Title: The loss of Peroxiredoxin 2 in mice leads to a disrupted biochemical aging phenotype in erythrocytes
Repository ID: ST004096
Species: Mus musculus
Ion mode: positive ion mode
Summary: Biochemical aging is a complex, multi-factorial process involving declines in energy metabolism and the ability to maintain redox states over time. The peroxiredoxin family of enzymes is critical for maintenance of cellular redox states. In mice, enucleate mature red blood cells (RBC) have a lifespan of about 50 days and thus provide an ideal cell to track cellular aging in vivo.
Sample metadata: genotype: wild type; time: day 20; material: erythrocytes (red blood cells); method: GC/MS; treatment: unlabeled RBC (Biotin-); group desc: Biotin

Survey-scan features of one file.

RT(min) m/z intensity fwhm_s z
12.58 83.0 9.2e4 2 -
12.58 70.3 6.6e4 2 -
12.58 130.2 6.6e4 2 -
12.58 243.2 6.1e4 1 -
12.58 129.2 2.4e5 3 -
12.58 148.1 1.7e5 1 -
12.58 131.1 9.7e4 2 -
12.58 189.0 9.6e4 1 -
12.58 202.6 9.1e4 1 -
12.58 387.7 8.3e4 2 -
12.58 83.4 8.0e4 2 -
12.58 314.3 7.6e4 1 -
12.58 103.1 6.5e4 1 -
12.59 71.3 8.2e4 2 -
12.59 311.5 8.0e4 2 -
12.59 150.2 7.5e4 2 -
12.59 144.7 6.8e4 1 -
12.59 117.1 1.8e5 1 -
12.59 80.1 1.8e5 1 -
12.59 67.1 1.7e5 1 -
12.59 93.2 1.5e5 1 -
12.59 77.1 1.4e5 1 -
12.59 106.1 1.3e5 1 -
12.59 119.2 1.3e5 1 -
12.59 91.1 1.2e5 2 -
12.59 96.2 1.1e5 3 -
12.59 78.0 9.7e4 1 -
12.59 133.2 9.2e4 6 -
12.59 94.1 7.4e4 1 -
12.59 92.2 6.7e4 2 -
12.60 79.1 1.8e5 1 -
12.60 116.6 1.1e5 1 -
12.60 81.1 9.2e4 1 -
12.60 120.2 6.3e4 2 -
12.61 341.1 8.5e4 1 -
12.62 146.5 9.5e4 2 -
12.63 282.2 6.6e4 3 -
12.63 209.1 9.4e4 2 -
12.63 283.1 6.7e4 3 -
12.65 117.1 6.1e4 1 -
12.65 193.1 8.2e4 2 -
12.65 56.3 6.4e4 3 -
12.66 56.0 7.7e4 1 -
12.67 206.3 1.3e5 1 -
12.67 148.2 9.0e4 1 -
12.69 146.5 8.8e4 2 -
12.69 280.8 1.3e5 3 -
12.70 341.1 8.8e4 2 -
12.71 299.0 1.1e5 3 -
12.72 146.4 1.3e5 2 -
12.72 318.2 9.9e4 1 -
12.72 72.2 9.3e4 4 -
12.72 315.1 6.4e4 2 -
12.73 96.1 7.1e4 5 -
12.74 117.1 8.8e4 1 -
12.75 77.1 8.0e4 3 -
12.75 267.2 6.1e4 1 -
12.75 282.0 8.0e4 2 -
12.75 205.4 6.2e4 2 -
12.77 280.3 8.6e4 1 -
12.80 190.8 8.0e4 2 -
12.80 177.1 6.4e4 1 -
12.81 72.3 1.1e5 3 -
12.81 209.1 1.1e5 4 -
12.81 282.1 6.7e4 4 -
12.81 74.0 1.1e5 2 -
12.82 74.5 1.2e5 1 -
12.84 299.1 1.4e5 1 -
12.84 146.4 1.1e5 2 -
12.85 77.1 8.2e4 2 -
12.86 204.3 1.1e5 1 -
12.86 71.4 6.2e4 1 -
12.86 245.1 1.9e5 1 -
12.86 72.0 8.9e4 1 -
12.86 217.2 7.6e4 1 -
12.86 205.2 6.6e4 3 -
12.86 132.2 6.3e4 1 -
12.86 206.3 1.3e5 5 -
12.86 191.2 9.7e4 5 -
12.86 96.1 8.6e4 2 -
12.88 221.2 9.5e4 3 1
12.89 282.1 8.2e4 2 -
12.89 93.1 7.2e4 5 -
12.89 205.5 6.3e4 3 -
12.89 355.2 7.5e4 1 -
12.90 206.2 8.0e4 2 -
12.91 193.2 9.4e4 2 -
12.93 191.1 8.3e4 5 -
12.93 69.1 8.1e4 2 -
12.94 149.1 7.4e4 2 -
12.95 135.2 7.3e4 2 -
12.95 340.8 9.2e4 4 1
12.95 146.7 8.4e4 1 -
12.96 74.1 9.6e4 2 -
12.96 190.7 6.2e4 1 -
12.97 191.1 8.6e4 5 -
12.98 147.7 1.4e5 1 -
13.01 205.4 7.3e4 2 -
13.03 206.4 1.4e5 3 -
13.03 72.7 2.2e5 2 -
13.03 193.1 6.8e4 2 -
13.03 131.1 6.6e4 1 -
13.05 206.3 8.0e4 3 -
13.06 77.1 9.7e4 2 -
13.06 204.9 6.3e4 2 -
13.07 104.0 2.8e5 1 -
13.07 105.2 2.4e5 1 -
13.07 132.9 1.6e5 2 -
13.07 78.0 1.5e5 1 -
13.07 134.2 1.5e5 1 -
13.07 117.1 1.4e5 1 -
13.07 329.5 1.4e5 1 -
13.07 106.1 1.2e5 1 -
13.07 85.2 1.1e5 1 -
13.07 70.3 1.0e5 2 -
13.07 119.1 1.0e5 2 -
13.07 103.2 9.6e4 1 -
13.07 115.1 8.8e4 1 -
13.07 89.1 6.6e4 2 -
13.07 86.2 6.2e4 1 -
13.07 95.1 6.1e4 1 -
13.07 69.1 1.6e5 1 -
13.07 104.4 1.3e5 2 -
13.07 85.0 1.3e5 2 -
13.07 56.1 1.0e5 2 -
13.07 65.2 8.9e4 1 -
13.07 148.1 7.8e4 2 -
13.07 54.2 7.3e4 1 -
13.07 132.2 6.5e4 3 -
13.07 97.3 6.1e4 1 -
13.08 190.9 8.6e4 1 -
13.08 429.2 6.3e4 1 -
13.09 299.2 1.2e5 2 -
13.09 221.1 9.1e4 2 -
13.09 96.0 7.2e4 3 -
13.09 283.1 6.8e4 2 -
13.10 146.4 9.0e4 2 -
13.10 372.3 6.6e4 2 -
13.10 72.4 1.4e5 2 -
13.10 209.9 6.5e4 1 -
13.11 149.1 2.7e5 1 1
13.12 70.0 1.0e5 1 -
13.12 57.2 6.2e4 2 -
13.13 267.1 1.2e5 2 -
13.13 74.6 1.1e5 1 -
13.13 282.1 1.3e5 2 -
13.13 209.2 8.4e4 2 -
13.13 326.9 6.2e4 2 -
13.14 72.1 9.1e4 2 -
13.14 206.4 8.8e4 2 -
13.15 205.4 6.4e4 3 -
13.15 191.2 1.1e5 1 -
13.15 145.1 8.8e4 2 -
13.15 132.2 8.5e4 3 -
13.16 274.2 7.2e4 1 -
13.16 146.6 1.5e5 1 -
13.16 148.5 6.4e4 2 -
13.17 135.2 6.8e4 1 -
13.17 79.1 7.7e4 1 -
13.18 67.1 7.5e4 3 -
13.18 325.1 6.9e4 3 -
13.18 59.1 6.6e4 2 -
13.22 96.1 1.2e5 2 -
13.22 132.8 8.3e4 2 -
13.23 209.1 1.3e5 7 -
13.23 75.5 8.1e4 1 -
13.23 283.2 6.6e4 2 -
13.23 191.5 6.2e4 3 -
13.24 146.7 1.5e5 2 -
13.24 206.2 1.1e5 4 -
13.24 193.1 8.9e4 5 -
13.25 206.6 2.2e5 2 -
13.25 267.1 7.4e4 2 -
13.25 205.2 6.4e4 2 -
13.26 283.1 7.0e4 2 -
13.26 221.2 1.2e5 2 -
13.26 282.1 1.0e5 2 -
13.26 355.3 9.7e4 1 -
13.26 77.0 9.3e4 1 -
13.27 96.3 7.2e4 2 -
13.28 91.4 6.3e4 2 -
13.29 282.3 1.1e5 2 -
13.29 133.4 7.5e4 2 -
13.29 205.8 6.5e4 3 -
13.29 298.8 6.1e4 3 -
13.30 283.0 6.8e4 2 -
13.30 135.2 9.0e4 1 -
13.30 72.2 8.5e4 7 -
13.32 191.1 1.5e5 3 -
13.33 326.4 6.1e4 1 -
13.34 133.1 1.1e5 3 -
13.34 149.1 7.6e4 4 -
13.35 69.0 7.8e4 4 -
13.35 59.1 6.1e4 2 -
13.35 72.6 2.5e5 3 -
13.35 193.1 1.2e5 2 -
13.37 273.2 9.9e4 1 -
13.37 274.3 6.9e4 1 -
13.37 429.3 6.4e4 1 1
13.37 156.1 1.1e5 1 -
